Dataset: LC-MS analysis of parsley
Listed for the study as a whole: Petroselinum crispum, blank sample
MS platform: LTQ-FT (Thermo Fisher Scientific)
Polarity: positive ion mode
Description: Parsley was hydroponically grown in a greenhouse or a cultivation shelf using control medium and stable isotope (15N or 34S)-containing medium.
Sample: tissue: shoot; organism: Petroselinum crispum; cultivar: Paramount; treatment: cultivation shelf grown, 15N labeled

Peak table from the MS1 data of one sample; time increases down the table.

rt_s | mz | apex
562 | 614.2953 | 9.2e4
562 | 280.9928 | 7.1e4
563 | 614.3336 | 6.8e4
563 | 552.9015 | 6.0e4
563 | 502.6410 | 3.6e4
565 | 241.9994 | 1.2e5
565 | 192.0609 | 5.0e4
568 | 267.0128 | 9.1e4
570 | 552.8565 | 1.2e5
570 | 502.6016 | 7.6e4
574 | 439.9318 | 5.4e4
575 | 192.0617 | 1.0e5
575 | 553.9128 | 3.8e4
578 | 368.5901 | 7.0e4
578 | 614.3312 | 6.2e4
579 | 502.6317 | 1.3e5
579 | 394.9257 | 1.0e5
579 | 612.8859 | 4.3e4
581 | 241.9984 | 1.0e5
581 | 169.0457 | 4.1e4
581 | 510.4912 | 3.5e4
582 | 439.9320 | 8.2e4
584 | 257.9758 | 6.6e4
584 | 395.9596 | 5.7e4
584 | 197.0407 | 5.6e4
584 | 640.8928 | 4.9e4
584 | 656.8577 | 3.6e4
584 | 564.1272 | 3.4e4
585 | 640.8806 | 1.3e5
585 | 847.0632 | 1.2e5
585 | 192.0609 | 9.4e4
585 | 1118.8736 | 7.8e4
585 | 425.3034 | 7.3e4
585 | 480.7069 | 6.7e4
585 | 481.9937 | 5.8e4
585 | 517.2232 | 5.2e4
585 | 567.9277 | 4.6e4
587 | 539.9321 | 7.9e4
587 | 282.9905 | 4.3e4
587 | 355.9796 | 3.6e4
588 | 368.5826 | 7.7e4
588 | 451.9494 | 4.2e4
588 | 610.8888 | 3.8e4
590 | 394.9177 | 1.3e5
590 | 368.5905 | 1.1e5
590 | 197.0407 | 1.0e5
590 | 151.0347 | 9.4e4
590 | 460.7347 | 8.7e4
590 | 849.0608 | 4.8e4
590 | 555.9103 | 4.3e4
590 | 242.9990 | 3.7e4
591 | 394.9140 | 1.1e5
591 | 467.9270 | 7.0e4
591 | 747.8664 | 5.6e4
591 | 480.8138 | 4.9e4
591 | 327.5679 | 4.9e4
591 | 563.2445 | 4.5e4
591 | 582.8943 | 3.9e4
593 | 921.4515 | 9.9e4
593 | 537.9349 | 8.8e4
593 | 639.8844 | 8.4e4
593 | 218.9836 | 8.3e4
593 | 654.8603 | 8.2e4
593 | 243.9971 | 8.0e4
593 | 243.0003 | 7.5e4
593 | 426.9529 | 6.5e4
593 | 750.9860 | 6.2e4
594 | 517.9669 | 7.9e4
594 | 425.2941 | 7.9e4
594 | 448.5408 | 5.1e4
594 | 427.9494 | 3.4e4
596 | 562.0728 | 1.2e5
596 | 520.4623 | 1.1e5
596 | 638.8836 | 1.0e5
596 | 615.7902 | 1.0e5
596 | 518.0913 | 9.8e4
596 | 560.7600 | 9.8e4
596 | 552.8530 | 9.5e4
596 | 610.5698 | 8.0e4
596 | 538.9354 | 7.3e4
596 | 845.0751 | 7.3e4
596 | 502.5977 | 6.8e4
596 | 394.9731 | 6.5e4
596 | 745.5436 | 6.5e4
596 | 197.0399 | 6.2e4
596 | 327.5773 | 5.1e4
596 | 425.2745 | 4.9e4
596 | 554.9138 | 4.4e4
596 | 309.9742 | 4.1e4
596 | 697.8834 | 3.9e4
596 | 169.0451 | 3.6e4
597 | 1125.8700 | 1.3e5
597 | 368.5781 | 1.3e5
597 | 439.9320 | 1.2e5
597 | 516.9755 | 1.2e5
597 | 518.4641 | 1.2e5
597 | 483.0713 | 1.1e5
597 | 425.2822 | 1.1e5
597 | 481.1350 | 1.1e5
597 | 846.0683 | 1.1e5
